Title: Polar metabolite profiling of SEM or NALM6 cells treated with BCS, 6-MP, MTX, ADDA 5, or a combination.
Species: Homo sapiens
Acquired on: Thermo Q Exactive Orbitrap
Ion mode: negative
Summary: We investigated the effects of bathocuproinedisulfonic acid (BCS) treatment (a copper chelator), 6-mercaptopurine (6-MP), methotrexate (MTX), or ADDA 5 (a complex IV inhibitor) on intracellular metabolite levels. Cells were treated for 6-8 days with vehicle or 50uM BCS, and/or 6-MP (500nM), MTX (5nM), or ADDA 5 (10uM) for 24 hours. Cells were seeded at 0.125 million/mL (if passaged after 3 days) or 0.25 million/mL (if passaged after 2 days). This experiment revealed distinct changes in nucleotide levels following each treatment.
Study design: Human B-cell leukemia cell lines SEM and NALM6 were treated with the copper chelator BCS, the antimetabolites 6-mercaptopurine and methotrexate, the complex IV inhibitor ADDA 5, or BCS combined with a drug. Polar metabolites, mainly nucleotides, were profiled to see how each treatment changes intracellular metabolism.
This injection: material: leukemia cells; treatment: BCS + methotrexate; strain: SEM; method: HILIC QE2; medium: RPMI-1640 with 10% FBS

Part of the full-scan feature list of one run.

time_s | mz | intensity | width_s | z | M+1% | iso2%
129 | 840.545 | 1.5e5 | 7 | - | - | -
129 | 335.036 | 1.5e5 | 11 | - | - | -
130 | 316.040 | 1.3e6 | 13 | 1 | 16 | -
130 | 254.040 | 3.1e5 | 12 | - | - | -
130 | 256.055 | 2.7e5 | 16 | - | - | -
130 | 299.115 | 3.1e5 | 23 | 1 | 18 | -
130 | 274.066 | 2.8e5 | 12 | - | - | -
130 | 225.150 | 1.9e5 | 19 | - | - | -
131 | 334.033 | 1.0e6 | 11 | - | - | -
132 | 284.050 | 2.3e6 | 9 | - | - | -
132 | 123.016 | 1.7e6 | 19 | - | - | -
132 | 150.003 | 1.6e6 | 16 | - | - | -
132 | 288.045 | 5.8e5 | 21 | 1 | 18 | -
132 | 693.112 | 5.5e5 | 10 | 1 | 37 | -
132 | 136.024 | 4.6e5 | 10 | - | - | -
132 | 229.959 | 3.8e5 | 18 | - | - | -
132 | 772.057 | 2.7e5 | 17 | - | - | -
132 | 170.987 | 2.7e5 | 9 | - | - | -
132 | 226.182 | 2.4e5 | 22 | - | - | -
132 | 253.045 | 2.3e5 | 8 | - | - | -
132 | 267.047 | 2.1e5 | 10 | - | - | -
132 | 168.985 | 1.9e5 | 9 | - | - | -
132 | 534.083 | 1.8e5 | 12 | - | - | -
132 | 401.110 | 1.7e5 | 13 | - | - | -
132 | 307.112 | 1.6e5 | 12 | - | - | -
133 | 318.056 | 3.9e5 | 16 | - | - | -
133 | 429.088 | 2.7e5 | 10 | 1 | 23 | -
133 | 361.152 | 1.7e5 | 18 | 1 | 23 | -
133 | 152.019 | 1.1e6 | 12 | - | - | -
133 | 133.042 | 1.1e6 | 12 | - | - | -
133 | 165.032 | 9.1e5 | 10 | - | - | -
133 | 254.023 | 7.8e5 | 9 | 1 | 12 | 30
133 | 197.997 | 7.2e5 | 9 | - | - | -
133 | 182.039 | 4.2e5 | 12 | - | - | -
133 | 448.307 | 4.0e5 | 13 | - | - | -
133 | 366.064 | 3.8e5 | 9 | 1 | 22 | -
133 | 137.008 | 3.3e5 | 13 | - | - | -
133 | 322.074 | 3.1e5 | 11 | - | - | -
133 | 273.054 | 3.1e5 | 16 | - | - | -
133 | 210.034 | 1.9e5 | 9 | - | - | -
133 | 349.050 | 1.6e5 | 11 | - | - | -
133 | 225.050 | 1.5e5 | 10 | - | - | -
134 | 393.981 | 4.1e5 | 9 | 1 | 23 | -
134 | 285.053 | 2.6e5 | 10 | - | - | -
135 | 129.094 | 1.6e6 | 10 | - | - | -
135 | 457.054 | 1.1e6 | 10 | 1 | 21 | 8
135 | 80.965 | 9.0e5 | 130 | - | - | -
135 | 257.981 | 4.2e5 | 35 | - | - | -
135 | 154.007 | 3.8e5 | 6 | - | - | -
135 | 185.119 | 3.1e5 | 18 | - | - | -
135 | 321.073 | 2.6e5 | 13 | - | - | -
135 | 199.995 | 2.5e5 | 7 | - | - | -
135 | 255.984 | 2.2e5 | 9 | - | - | -
135 | 153.992 | 1.8e5 | 10 | - | - | -
136 | 323.035 | 9.8e5 | 7 | 1 | 16 | -
136 | 177.068 | 6.0e5 | 15 | - | - | -
136 | 295.898 | 5.9e5 | 9 | - | - | -
136 | 279.045 | 5.3e5 | 9 | 1 | 18 | -
136 | 413.064 | 4.5e5 | 9 | - | - | -
136 | 240.078 | 3.9e5 | 7 | - | - | -
136 | 182.010 | 3.6e5 | 29 | - | - | -
136 | 438.992 | 2.7e5 | 9 | - | - | -
136 | 196.008 | 2.3e5 | 7 | - | - | -
136 | 297.896 | 2.0e5 | 9 | - | - | -
136 | 184.018 | 1.8e5 | 6 | - | - | -
136 | 166.011 | 1.7e5 | 6 | - | - | -
136 | 126.906 | 1.7e5 | 7 | - | - | -
136 | 366.023 | 1.6e5 | 8 | - | - | -
136 | 213.114 | 1.5e5 | 7 | - | - | -
137 | 359.172 | 1.8e5 | 10 | - | - | -
137 | 271.120 | 1.5e5 | 15 | - | - | -
138 | 312.055 | 5.7e5 | 8 | 1 | 17 | -
138 | 231.975 | 3.7e5 | 6 | - | - | -
138 | 268.066 | 3.5e5 | 9 | 1 | 22 | -
138 | 451.329 | 2.1e5 | 8 | 1 | 22 | -
138 | 304.040 | 1.8e5 | 7 | - | - | -
138 | 487.306 | 1.7e5 | 6 | - | - | -
139 | 504.072 | 4.4e5 | 13 | 1 | 32 | -
139 | 149.073 | 1.2e6 | 13 | 1 | 11 | -
139 | 744.557 | 4.4e5 | 39 | - | - | -
139 | 135.031 | 3.8e5 | 12 | - | - | -
139 | 187.135 | 1.6e5 | 6 | - | - | -
140 | 171.104 | 1.1e6 | 15 | - | - | -
140 | 646.988 | 5.1e5 | 4 | 1 | 27 | -
140 | 359.065 | 3.6e5 | 6 | 1 | 20 | 38
140 | 255.114 | 3.1e5 | 8 | - | - | -
140 | 128.037 | 2.8e5 | 20 | - | - | -
140 | 88.988 | 2.3e5 | 7 | - | - | -
140 | 231.078 | 2.2e5 | 9 | - | - | -
140 | 111.047 | 2.1e5 | 6 | - | - | -
140 | 570.041 | 1.9e5 | 4 | - | - | -
140 | 245.105 | 1.5e5 | 12 | - | - | -
142 | 547.078 | 9.2e5 | 4 | - | - | -
142 | 275.067 | 4.7e5 | 16 | - | - | -
142 | 241.085 | 3.1e5 | 6 | - | - | -
142 | 446.972 | 2.4e5 | 3 | - | - | -
142 | 314.061 | 1.9e5 | 10 | - | - | -
142 | 258.120 | 1.7e5 | 7 | - | - | -
142 | 204.079 | 1.4e6 | 7 | - | - | -
142 | 400.061 | 1.0e6 | 5 | 1 | 16 | -
142 | 164.060 | 9.4e5 | 6 | - | - | -
142 | 246.089 | 9.4e5 | 6 | 1 | 26 | 13
142 | 255.060 | 8.7e5 | 7 | - | - | -
142 | 115.005 | 8.3e5 | 7 | - | - | -
142 | 430.072 | 6.8e5 | 5 | 1 | 19 | -
142 | 263.067 | 6.7e5 | 6 | 1 | 17 | -
142 | 503.982 | 6.6e5 | 3 | - | - | -
142 | 247.073 | 5.2e5 | 9 | - | - | -
142 | 414.077 | 4.5e5 | 6 | - | - | -
142 | 348.066 | 4.1e5 | 4 | - | - | -
142 | 291.045 | 3.8e5 | 4 | - | - | -
142 | 312.073 | 3.8e5 | 4 | - | - | -
142 | 122.008 | 3.8e5 | 6 | - | - | -
142 | 159.104 | 3.4e5 | 6 | - | - | -
142 | 550.077 | 3.3e5 | 7 | 1 | 24 | -
142 | 323.089 | 3.2e5 | 10 | - | - | -
142 | 88.004 | 2.9e5 | 10 | - | - | -
142 | 287.050 | 2.9e5 | 4 | - | - | -
142 | 747.094 | 2.6e5 | 6 | - | - | -
142 | 301.131 | 2.6e5 | 12 | - | - | -
142 | 305.078 | 2.5e5 | 9 | - | - | -
142 | 292.094 | 2.5e5 | 17 | - | - | -
142 | 279.099 | 2.4e5 | 6 | - | - | -
142 | 413.954 | 2.3e5 | 12 | - | - | -
142 | 561.971 | 2.1e5 | 8 | - | - | -
142 | 261.088 | 2.1e5 | 9 | - | - | -
142 | 223.073 | 2.0e5 | 4 | - | - | -
142 | 443.038 | 2.0e5 | 6 | - | - | -
142 | 582.095 | 1.9e5 | 6 | - | - | -
143 | 458.067 | 1.6e6 | 6 | 1 | 18 | -
143 | 527.034 | 9.7e5 | 6 | 1 | 30 | -
143 | 276.011 | 7.9e5 | 7 | 2 | 36 | -
143 | 428.056 | 6.9e5 | 6 | 1 | 28 | -
143 | 267.062 | 6.7e5 | 6 | - | - | -
143 | 232.073 | 5.1e5 | 7 | - | - | -
143 | 479.091 | 3.5e5 | 6 | 1 | 28 | -
143 | 248.104 | 2.8e5 | 6 | - | - | -
143 | 247.036 | 2.7e5 | 7 | - | - | -
143 | 331.141 | 2.4e5 | 13 | - | - | -
143 | 433.099 | 2.2e5 | 6 | - | - | -
143 | 604.089 | 2.1e5 | 6 | - | - | -
143 | 328.040 | 2.1e5 | 9 | - | - | -
143 | 344.036 | 1.5e5 | 7 | - | - | -
143 | 279.992 | 1.6e6 | 5 | 1 | 16 | -
143 | 153.024 | 1.3e6 | 7 | - | - | -
143 | 214.146 | 1.3e6 | 6 | - | - | -
143 | 560.993 | 1.2e6 | 4 | 1 | 20 | -
143 | 396.033 | 1.2e6 | 6 | 1 | 25 | 6
143 | 176.036 | 1.2e6 | 6 | - | - | -
143 | 129.057 | 1.1e6 | 6 | - | - | -
143 | 143.981 | 1.1e6 | 7 | - | - | -
143 | 201.974 | 1.1e6 | 6 | - | - | -
143 | 206.005 | 9.3e5 | 7 | - | - | -
143 | 128.994 | 9.2e5 | 4 | - | - | -
143 | 197.013 | 8.5e5 | 4 | - | - | -
143 | 157.088 | 8.3e5 | 7 | - | - | -
143 | 386.082 | 8.0e5 | 6 | 1 | 23 | -
143 | 168.014 | 7.5e5 | 29 | - | - | -
143 | 137.073 | 7.4e5 | 16 | - | - | -
143 | 260.050 | 6.8e5 | 4 | - | - | -
143 | 110.992 | 6.7e5 | 7 | - | - | -
143 | 207.013 | 5.9e5 | 6 | - | - | -
143 | 183.104 | 5.8e5 | 4 | - | - | -
143 | 505.121 | 5.8e5 | 3 | - | - | -
143 | 362.046 | 5.5e5 | 18 | 1 | 17 | -
143 | 577.144 | 5.0e5 | 6 | 1 | 18 | -
143 | 256.073 | 5.0e5 | 6 | - | - | -
143 | 534.046 | 4.8e5 | 3 | - | - | -
143 | 214.109 | 4.6e5 | 6 | - | - | -
143 | 256.156 | 4.3e5 | 4 | - | - | -
143 | 264.099 | 4.3e5 | 4 | - | - | -
143 | 320.089 | 3.9e5 | 9 | - | - | -
143 | 173.119 | 3.8e5 | 9 | - | - | -
143 | 218.094 | 3.7e5 | 6 | - | - | -
143 | 285.995 | 3.6e5 | 10 | - | - | -
143 | 222.000 | 3.1e5 | 4 | - | - | -
143 | 445.083 | 2.7e5 | 6 | - | - | -
143 | 627.053 | 2.6e5 | 7 | - | - | -
143 | 244.029 | 2.6e5 | 4 | - | - | -
143 | 318.986 | 2.6e5 | 7 | - | - | -
143 | 362.994 | 2.3e5 | 4 | - | - | -
143 | 474.062 | 2.2e5 | 4 | - | - | -
143 | 258.064 | 2.2e5 | 4 | - | - | -
143 | 382.997 | 2.2e5 | 4 | - | - | -
143 | 350.046 | 2.0e5 | 6 | - | - | -
143 | 536.505 | 2.0e5 | 7 | - | - | -
143 | 585.112 | 2.0e5 | 7 | - | - | -
143 | 292.047 | 1.8e5 | 6 | - | - | -
143 | 75.009 | 1.8e5 | 38 | - | - | -
143 | 234.089 | 1.7e5 | 3 | - | - | -
143 | 308.125 | 1.7e5 | 6 | - | - | -
143 | 449.048 | 1.7e5 | 6 | - | - | -
143 | 336.084 | 1.6e5 | 3 | - | - | -
143 | 287.992 | 1.6e5 | 9 | - | - | -
143 | 522.739 | 1.6e5 | 3 | - | - | -
143 | 249.052 | 1.6e5 | 6 | - | - | -
145 | 515.982 | 2.0e6 | 10 | 1 | 21 | 9
145 | 491.106 | 1.4e6 | 9 | 1 | 29 | -
145 | 267.099 | 1.2e6 | 4 | 1 | 18 | -
145 | 339.084 | 5.8e5 | 6 | - | - | -
